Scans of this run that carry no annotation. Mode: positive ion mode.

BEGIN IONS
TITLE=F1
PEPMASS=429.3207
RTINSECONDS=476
93.068 1
95.085 2
119.085 2
149.132 2
163.116 2
229.073 1
311.297 4
312.305 2
427.215 1
427.296 2
429.322 100
END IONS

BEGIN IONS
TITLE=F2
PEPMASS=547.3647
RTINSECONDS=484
227.127 6
339.293 5
545.403 100
547.363 93
END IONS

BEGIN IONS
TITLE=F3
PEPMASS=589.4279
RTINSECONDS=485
125.094 2
229.145 2
399.278 2
531.268 1
531.386 3
558.013 3
586.054 2
586.369 2
587.357 6
587.544 4
589.432 100
END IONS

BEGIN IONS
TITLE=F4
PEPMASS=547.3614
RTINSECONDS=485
545.369 70
545.404 100
547.364 64
END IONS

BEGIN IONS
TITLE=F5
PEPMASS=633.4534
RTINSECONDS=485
140.069 2
165.128 2
337.169 2
531.256 3
575.415 3
630.378 3
631.390 11
633.456 100
END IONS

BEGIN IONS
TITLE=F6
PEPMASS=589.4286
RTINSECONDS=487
107.087 2
125.097 2
233.077 2
291.124 2
317.209 2
531.261 7
531.385 4
553.351 2
558.021 4
586.370 4
587.356 9
587.402 5
587.545 2
589.430 100
END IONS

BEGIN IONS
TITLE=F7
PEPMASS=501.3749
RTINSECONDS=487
143.111 2
163.114 2
317.208 3
375.172 7
431.235 2
443.331 3
499.301 4
499.342 3
501.378 100
END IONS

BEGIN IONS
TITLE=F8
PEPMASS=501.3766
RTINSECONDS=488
121.103 2
147.083 2
147.116 2
149.095 1
263.047 1
319.106 3
341.204 1
343.219 2
375.177 3
397.273 1
443.335 4
499.255 3
499.297 3
499.354 2
499.413 1
501.377 100
END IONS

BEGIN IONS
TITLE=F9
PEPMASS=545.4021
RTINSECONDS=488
97.104 1
163.114 2
171.103 2
173.132 1
189.167 1
191.109 1
227.129 11
319.112 3
329.210 1
375.176 7
404.255 1
431.241 4
435.278 2
447.280 3
487.301 2
489.329 1
509.275 3
509.388 2
543.333 11
545.404 100
END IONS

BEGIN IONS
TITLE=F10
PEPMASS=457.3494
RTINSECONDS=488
109.102 3
123.123 2
135.117 2
207.171 2
399.308 6
455.340 3
457.351 100
END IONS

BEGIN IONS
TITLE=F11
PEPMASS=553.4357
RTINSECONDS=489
89.060 8
133.084 11
133.100 11
137.095 5
183.104 6
317.205 5
369.260 5
371.234 6
509.282 42
510.289 29
511.328 5
539.361 5
550.385 10
550.632 69
551.340 100
551.636 44
END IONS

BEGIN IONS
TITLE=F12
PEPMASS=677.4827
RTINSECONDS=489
109.101 4
171.115 3
227.127 4
279.164 3
317.204 5
365.236 4
674.429 3
675.413 13
677.484 100
END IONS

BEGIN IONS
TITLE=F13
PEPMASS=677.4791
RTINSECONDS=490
125.098 4
200.955 4
227.130 4
259.134 2
317.164 3
674.394 5
674.432 5
675.401 9
675.448 5
677.483 100
END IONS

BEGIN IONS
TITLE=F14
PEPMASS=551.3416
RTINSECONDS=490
237.123 5
453.219 6
509.281 95
510.281 23
511.279 8
548.364 76
549.348 31
549.374 32
551.336 100
END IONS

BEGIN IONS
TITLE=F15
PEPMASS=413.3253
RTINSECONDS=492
81.069 5
125.018 5
311.295 5
411.310 5
413.326 100
END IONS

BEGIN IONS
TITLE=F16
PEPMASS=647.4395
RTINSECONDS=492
140.068 4
531.262 16
532.263 11
645.415 19
647.438 100
END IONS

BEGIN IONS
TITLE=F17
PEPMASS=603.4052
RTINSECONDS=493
312.165 4
532.268 8
547.367 5
565.348 4
601.371 18
603.407 100
END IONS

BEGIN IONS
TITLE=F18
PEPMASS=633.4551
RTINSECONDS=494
207.098 3
531.286 3
541.291 3
630.242 3
630.365 3
630.435 2
631.342 5
631.393 15
633.456 100
END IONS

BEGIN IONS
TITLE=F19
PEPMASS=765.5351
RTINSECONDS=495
227.126 5
762.481 7
763.471 18
763.542 8
765.536 100
END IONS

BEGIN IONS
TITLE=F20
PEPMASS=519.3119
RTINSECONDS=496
95.085 9
155.107 5
197.022 4
199.036 7
203.064 4
207.102 4
223.132 6
343.226 4
475.328 10
516.360 9
517.346 32
519.311 100
END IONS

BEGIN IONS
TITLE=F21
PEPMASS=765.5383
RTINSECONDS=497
207.093 5
519.306 6
763.474 22
765.537 100
END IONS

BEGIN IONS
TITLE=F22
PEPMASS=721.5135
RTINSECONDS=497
718.435 6
718.492 4
719.458 15
721.512 100
END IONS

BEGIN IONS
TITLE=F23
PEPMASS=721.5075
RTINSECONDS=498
703.439 5
718.427 7
718.465 9
719.435 21
721.510 100
END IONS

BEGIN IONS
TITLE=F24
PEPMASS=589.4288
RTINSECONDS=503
209.124 4
345.206 5
519.271 12
558.023 8
586.048 6
586.397 8
587.361 18
587.547 22
589.428 100
END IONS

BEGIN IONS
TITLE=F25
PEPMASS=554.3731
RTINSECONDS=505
85.065 6
158.963 4
165.054 4
283.269 6
551.389 4
551.634 41
552.636 11
554.373 100
END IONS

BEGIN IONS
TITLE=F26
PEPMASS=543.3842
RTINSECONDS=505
125.096 76
179.068 54
200.952 100
227.123 58
311.300 70
333.200 52
541.366 80
END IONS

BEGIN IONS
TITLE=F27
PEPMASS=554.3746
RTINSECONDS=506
283.261 6
550.635 6
551.361 14
551.635 65
552.361 10
552.634 13
554.373 100
END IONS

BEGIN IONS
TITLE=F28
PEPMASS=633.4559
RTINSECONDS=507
294.881 2
519.266 7
630.403 4
631.419 12
633.456 100
END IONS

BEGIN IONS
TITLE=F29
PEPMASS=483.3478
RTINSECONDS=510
167.109 7
311.290 6
375.171 6
480.338 7
481.304 8
481.344 6
483.347 100
END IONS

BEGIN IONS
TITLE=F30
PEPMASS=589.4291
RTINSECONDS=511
125.097 5
317.176 5
411.364 11
558.019 7
586.049 3
586.380 5
587.349 9
587.393 10
587.549 21
589.428 100
END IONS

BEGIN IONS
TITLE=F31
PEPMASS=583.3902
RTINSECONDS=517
89.061 5
123.080 6
558.014 13
581.365 8
583.393 100
END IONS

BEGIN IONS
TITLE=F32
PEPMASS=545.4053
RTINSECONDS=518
139.075 4
403.248 5
543.338 9
543.402 5
545.402 100
END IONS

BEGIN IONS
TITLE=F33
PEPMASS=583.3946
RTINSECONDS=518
135.081 3
283.267 4
413.975 3
558.022 8
580.384 4
581.318 3
581.393 6
583.393 100
END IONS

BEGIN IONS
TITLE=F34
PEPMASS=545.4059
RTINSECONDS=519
128.957 8
139.075 5
543.322 8
543.373 7
545.403 100
END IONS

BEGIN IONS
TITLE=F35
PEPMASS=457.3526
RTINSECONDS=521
457.353 100
END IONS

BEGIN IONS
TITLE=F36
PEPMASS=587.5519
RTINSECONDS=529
227.123 5
289.143 5
317.170 6
558.018 11
585.373 8
586.045 8
587.548 100
END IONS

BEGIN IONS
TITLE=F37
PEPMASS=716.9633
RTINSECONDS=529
283.264 21
310.925 10
713.486 10
714.478 9
715.448 13
716.965 100
END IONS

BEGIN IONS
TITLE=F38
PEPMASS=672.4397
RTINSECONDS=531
64.981 5
200.953 6
226.953 5
283.263 13
311.295 5
669.421 5
670.429 7
672.433 100
END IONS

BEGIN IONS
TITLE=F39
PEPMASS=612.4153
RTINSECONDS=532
200.954 6
216.921 3
283.264 19
311.299 4
317.176 4
318.175 3
609.354 5
609.399 5
610.401 4
610.568 3
612.416 100
END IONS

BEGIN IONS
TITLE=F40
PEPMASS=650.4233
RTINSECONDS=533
80.948 5
200.949 7
612.914 9
647.405 13
647.471 61
648.423 9
648.484 20
648.919 5
650.424 100
END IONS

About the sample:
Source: Homo sapiens
MS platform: maXis
Study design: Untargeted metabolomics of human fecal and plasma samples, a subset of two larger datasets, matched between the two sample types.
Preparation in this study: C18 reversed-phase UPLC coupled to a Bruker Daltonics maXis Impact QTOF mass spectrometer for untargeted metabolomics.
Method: C18 RP-UPLC, Bruker maXis Impact
Study: ONR Fecal match - ONR Plasma match
Keywords: human feces, human plasma
